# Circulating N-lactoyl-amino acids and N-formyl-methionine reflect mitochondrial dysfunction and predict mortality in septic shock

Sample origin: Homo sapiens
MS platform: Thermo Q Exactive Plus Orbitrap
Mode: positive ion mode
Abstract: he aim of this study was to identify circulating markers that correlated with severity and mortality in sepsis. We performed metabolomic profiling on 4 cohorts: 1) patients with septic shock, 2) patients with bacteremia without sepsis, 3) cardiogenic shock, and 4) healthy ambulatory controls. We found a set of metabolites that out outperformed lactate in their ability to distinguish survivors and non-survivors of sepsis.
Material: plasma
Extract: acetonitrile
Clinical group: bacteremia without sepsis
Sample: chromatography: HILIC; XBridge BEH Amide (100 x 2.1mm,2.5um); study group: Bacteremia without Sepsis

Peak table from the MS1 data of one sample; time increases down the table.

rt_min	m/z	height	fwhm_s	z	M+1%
7.99	158.092	4.4e5	5	-	-
7.99	220.925	1.4e5	37	-	-
7.99	130.159	5.7e4	286	-	-
7.99	142.061	3.6e4	403	-	-
8.02	88.076	7.4e5	43	-	-
8.02	175.102	8.0e4	10	-	-
8.02	144.113	5.5e4	15	-	-
8.04	142.948	5.8e5	21	-	-
8.04	217.053	6.8e4	10	-	-
8.04	301.086	4.8e4	5	-	-
8.04	259.064	4.5e4	6	-	-
8.04	325.047	4.4e4	8	-	-
8.04	259.075	4.3e4	8	-	-
8.04	74.023	3.9e4	6	-	-
8.06	219.083	5.8e5	10	1	7
8.06	177.061	2.5e5	25	-	-
8.06	145.108	2.0e5	8	-	-
8.06	295.077	1.1e5	11	-	-
8.06	175.104	1.0e5	10	-	-
8.06	179.090	9.3e4	12	-	-
8.06	241.064	6.9e4	9	-	-
8.06	253.096	4.7e4	13	-	-
8.06	154.061	4.5e4	146	-	-
8.06	542.102	3.9e4	9	-	-
8.06	71.068	3.8e4	21	-	-
8.08	205.154	7.1e5	15	1	11
8.08	75.055	4.0e5	12	-	-
8.08	175.197	1.0e5	11	-	-
8.08	275.038	6.3e4	29	-	-
8.08	131.129	5.1e4	14	-	-
8.08	520.120	4.8e4	9	-	-
8.10	99.092	1.9e5	4	-	-
8.10	157.108	1.2e5	19	-	-
8.10	371.212	1.1e5	10	-	-
8.10	235.057	9.1e4	12	-	-
8.10	297.041	5.5e4	26	-	-
8.10	87.079	4.8e4	17	-	-
8.10	297.020	4.2e4	26	-	-
8.12	158.092	6.8e5	16	-	-
8.12	98.096	5.9e5	4	-	-
8.12	246.181	5.0e5	7	1	14
8.12	112.087	4.0e5	10	-	-
8.12	349.230	3.9e5	10	1	15
8.12	116.107	3.2e5	5	-	-
8.12	213.074	2.1e5	14	-	-
8.12	85.076	2.0e5	17	-	-
8.12	146.092	1.6e5	9	-	-
8.12	129.113	1.5e5	14	-	-
8.12	128.107	1.1e5	28	-	-
8.12	174.088	9.5e4	15	-	-
8.12	345.148	9.1e4	17	-	-
8.12	365.188	8.7e4	9	-	-
8.12	114.103	8.2e4	16	-	-
8.12	173.103	8.0e4	14	-	-
8.12	252.134	7.5e4	9	-	-
8.12	73.063	6.9e4	10	-	-
8.12	387.170	5.2e4	9	-	-
8.12	135.101	4.8e4	41	-	-
8.12	128.082	4.8e4	21	-	-
8.12	521.114	4.3e4	11	-	-
8.12	131.094	3.8e4	11	-	-
8.12	247.043	3.6e4	25	-	-
8.12	143.092	3.6e4	10	-	-
8.12	491.168	3.3e4	15	-	-
8.14	70.065	5.6e5	11	-	-
8.14	80.049	4.3e5	10	-	-
8.14	74.023	1.1e5	6	-	-
8.14	97.076	1.0e5	52	-	-
8.14	373.179	7.9e4	10	-	-
8.14	213.121	6.8e4	14	-	-
8.14	159.610	4.0e4	7	-	-
8.14	161.151	3.6e4	11	-	-
8.14	206.067	3.1e4	517	-	-
8.16	147.106	1.7e5	9	-	-
8.16	143.118	1.1e5	14	-	-
8.16	85.040	6.4e4	468	-	-
8.16	147.104	4.1e4	19	-	-
8.16	111.092	3.8e4	40	-	-
8.16	132.077	3.7e4	11	-	-
8.18	175.112	8.3e5	21	-	-
8.18	183.110	5.4e5	12	1	7
8.18	116.107	3.9e5	10	-	-
8.18	162.125	2.0e5	12	-	-
8.18	477.150	8.9e4	16	-	-
8.18	375.138	6.3e4	12	-	-
8.18	159.095	5.6e4	17	-	-
8.18	463.161	4.7e4	19	-	-
8.18	199.084	4.5e4	11	-	-
8.18	122.096	3.8e4	264	-	-
8.20	128.071	8.7e5	16	1	5
8.20	99.092	6.7e5	7	1	7
8.20	129.102	6.1e5	16	-	-
8.20	70.065	4.8e5	14	-	-
8.20	117.074	4.5e5	37	1	10
8.20	113.107	3.7e5	11	-	-
8.20	100.076	3.5e5	25	-	-
8.20	359.164	3.0e5	14	1	15
8.20	144.102	2.8e5	16	-	-
8.20	112.087	2.7e5	5	-	-
8.20	205.092	2.6e5	11	-	-
8.20	289.053	2.3e5	23	-	-
8.20	142.086	1.8e5	12	-	-
8.20	207.050	1.8e5	17	-	-
8.20	185.069	1.7e5	17	-	-
8.20	114.055	1.5e5	55	-	-
8.20	112.076	9.9e4	17	-	-
8.20	144.138	9.3e4	9	-	-
8.20	303.069	9.0e4	11	-	-
8.20	101.107	9.0e4	16	-	-
8.20	82.065	7.1e4	14	-	-
8.20	527.251	6.9e4	12	-	-
8.20	351.197	6.4e4	10	-	-
8.20	190.157	6.0e4	10	-	-
8.20	133.092	5.4e4	17	-	-
8.20	337.182	5.3e4	12	-	-
8.20	485.143	5.2e4	19	-	-
8.20	281.087	4.7e4	10	-	-
8.20	279.202	4.5e4	11	-	-
8.20	399.156	4.0e4	17	-	-
8.20	457.140	4.0e4	12	-	-
8.20	131.083	3.8e4	10	-	-
8.20	409.012	3.8e4	15	-	-
8.20	125.082	3.1e4	21	-	-
8.22	122.081	4.4e5	6	-	-
8.22	85.065	1.6e5	16	-	-
8.22	117.102	1.1e5	20	-	-
8.22	479.122	7.5e4	14	-	-
8.22	293.218	6.5e4	12	-	-
8.22	171.053	5.6e4	19	-	-
8.22	499.131	4.6e4	19	-	-
8.22	430.994	4.2e4	19	-	-
8.22	638.219	3.9e4	11	-	-
8.22	457.020	3.5e4	13	-	-
8.22	101.060	3.2e4	24	-	-
8.24	161.136	1.6e5	11	-	-
8.24	175.094	8.3e4	17	-	-
8.24	536.078	8.1e4	18	-	-
8.24	161.120	6.7e4	11	-	-
8.24	189.168	6.0e4	7	-	-
8.24	315.200	3.5e4	12	-	-
8.26	99.092	4.7e5	13	-	-
8.26	179.128	1.7e5	12	2	25
8.26	148.110	1.6e5	18	-	-
8.26	357.249	1.4e5	10	1	21
8.26	260.197	1.2e5	10	-	-
8.26	492.114	1.2e5	25	1	21
8.26	273.079	1.1e5	28	-	-
8.26	130.105	4.2e4	19	-	-
8.28	155.079	2.2e5	34	-	-
8.28	311.035	1.9e5	21	-	-
8.28	367.030	4.0e4	17	-	-
8.28	558.060	3.3e4	25	-	-
8.28	387.030	3.2e4	23	-	-
8.31	114.091	4.7e5	273	-	-
8.31	514.096	1.1e5	27	1	31
8.31	231.069	9.2e4	25	-	-
8.31	333.017	3.1e4	30	-	-
8.33	133.092	5.1e4	33	-	-
8.35	134.094	5.1e4	36	-	-
8.35	133.093	3.6e4	19	-	-
8.43	116.075	4.2e4	32	-	-
8.46	114.066	1.5e5	235	-	-
8.48	116.066	4.3e4	21	-	-
8.50	128.953	8.2e5	32	-	-
8.50	99.067	7.1e4	370	-	-
8.50	163.108	5.8e4	41	-	-
8.50	168.946	5.1e4	193	-	-
8.50	164.921	4.3e4	196	-	-
8.54	175.138	6.1e4	12	-	-
8.54	234.918	3.3e4	211	-	-
8.56	130.123	6.5e4	14	-	-
8.56	176.141	5.4e4	10	-	-
8.61	142.948	6.6e5	23	-	-
8.61	197.126	3.5e4	12	-	-
8.61	160.901	3.1e4	208	-	-
8.69	110.071	2.8e5	166	-	-
8.69	309.165	3.1e4	57	-	-
8.80	298.187	1.7e5	14	1	13
8.87	471.976	7.1e4	70	-	-
8.93	315.072	8.1e4	13	-	-
9.06	128.953	5.9e5	5	-	-
9.06	344.014	1.8e5	62	-	-
9.06	159.149	8.8e4	28	-	-
9.10	712.993	6.3e4	45	-	-
9.10	467.950	3.6e4	75	-	-
9.17	363.036	5.1e4	58	-	-
9.19	147.076	5.6e5	113	-	-
9.19	331.054	1.7e5	70	-	-
9.19	487.950	1.3e5	77	1	16
9.19	734.975	5.4e4	52	-	-
9.19	708.038	3.5e4	48	-	-
9.19	691.011	3.1e4	47	-	-
9.21	367.991	8.7e5	68	1	12
9.21	128.953	6.3e5	19	-	-
9.21	142.948	5.8e5	32	-	-
9.21	389.973	4.2e5	75	1	12
9.21	465.968	1.8e5	77	1	16
9.21	302.019	1.4e5	66	1	11
9.21	443.986	1.3e5	68	-	-
9.21	383.965	1.1e5	68	-	-
